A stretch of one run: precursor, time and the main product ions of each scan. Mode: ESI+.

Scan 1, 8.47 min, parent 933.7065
m/z 637.460, Int. 7; m/z 636.459, Int. 34; m/z 635.456, Int. 100; m/z 373.227, Int. 8; m/z 355.217, Int. 20; m/z 337.206, Int. 11

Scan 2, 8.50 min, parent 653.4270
m/z 653.427, Int. 48; m/z 391.199, Int. 29; m/z 375.183, Int. 37; m/z 374.190, Int. 27; m/z 373.189, Int. 100; m/z 371.187, Int. 24;
m/z 357.173, Int. 26; m/z 355.177, Int. 60; m/z 271.083, Int. 57; m/z 215.058, Int. 61

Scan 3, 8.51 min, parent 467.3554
m/z 374.229, Int. 10; m/z 373.225, Int. 44; m/z 357.219, Int. 6; m/z 356.219, Int. 21; m/z 355.215, Int. 100; m/z 338.208, Int. 18;
m/z 337.205, Int. 69; m/z 253.253, Int. 7; m/z 161.135, Int. 5; m/z 141.127, Int. 13

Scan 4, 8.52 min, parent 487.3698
m/z 485.358, Int. 19; m/z 374.228, Int. 12; m/z 373.225, Int. 30; m/z 356.217, Int. 18; m/z 355.215, Int. 100; m/z 338.208, Int. 21;
m/z 337.204, Int. 63; m/z 160.075, Int. 38; m/z 141.125, Int. 10; m/z 133.101, Int. 9

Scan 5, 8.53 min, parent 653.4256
m/z 653.426, Int. 43; m/z 375.184, Int. 39; m/z 373.188, Int. 100; m/z 371.187, Int. 35; m/z 358.261, Int. 32; m/z 355.213, Int. 39;
m/z 355.176, Int. 64; m/z 299.113, Int. 37; m/z 271.083, Int. 60; m/z 215.058, Int. 64

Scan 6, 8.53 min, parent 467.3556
m/z 374.227, Int. 11; m/z 373.223, Int. 52; m/z 357.217, Int. 6; m/z 356.218, Int. 25; m/z 355.214, Int. 100; m/z 338.207, Int. 20;
m/z 337.204, Int. 71; m/z 318.229, Int. 9; m/z 141.127, Int. 6; m/z 123.117, Int. 8

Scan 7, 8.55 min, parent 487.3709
m/z 373.224, Int. 25; m/z 356.219, Int. 43; m/z 355.216, Int. 100; m/z 338.211, Int. 13; m/z 337.206, Int. 79; m/z 175.148, Int. 15;
m/z 165.162, Int. 13; m/z 161.082, Int. 14; m/z 160.073, Int. 51; m/z 141.127, Int. 22

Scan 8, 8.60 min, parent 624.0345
m/z 622.031, Int. 100; m/z 558.018, Int. 4; m/z 540.007, Int. 11; m/z 477.990, Int. 4

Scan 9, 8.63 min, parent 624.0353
m/z 622.032, Int. 100; m/z 558.018, Int. 5; m/z 540.008, Int. 13; m/z 477.990, Int. 5

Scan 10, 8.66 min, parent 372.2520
m/z 372.254, Int. 34; m/z 370.259, Int. 11; m/z 325.203, Int. 10; m/z 229.920, Int. 10; m/z 147.116, Int. 11; m/z 135.042, Int. 100;
m/z 133.067, Int. 11; m/z 131.957, Int. 10; m/z 124.085, Int. 10; m/z 121.105, Int. 15

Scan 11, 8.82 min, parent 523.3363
m/z 479.291, Int. 9; m/z 303.184, Int. 11; m/z 273.180, Int. 13; m/z 229.048, Int. 16; m/z 175.151, Int. 9; m/z 173.021, Int. 13;
m/z 156.009, Int. 10; m/z 155.010, Int. 100; m/z 147.115, Int. 14; m/z 98.983, Int. 42

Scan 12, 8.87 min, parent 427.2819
m/z 427.282, Int. 100; m/z 339.225, Int. 22; m/z 329.214, Int. 13; m/z 285.175, Int. 18; m/z 277.208, Int. 17; m/z 268.124, Int. 13;
m/z 214.124, Int. 15; m/z 189.973, Int. 13; m/z 128.988, Int. 13; m/z 119.085, Int. 12

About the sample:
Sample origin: Homo sapiens
Acquired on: maXis
This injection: material: gastrointestinal mucosal biopsy or stool; method: organic extract, maXis
Dataset: Human dataset
Tags: Human, Gastrointestinal tract
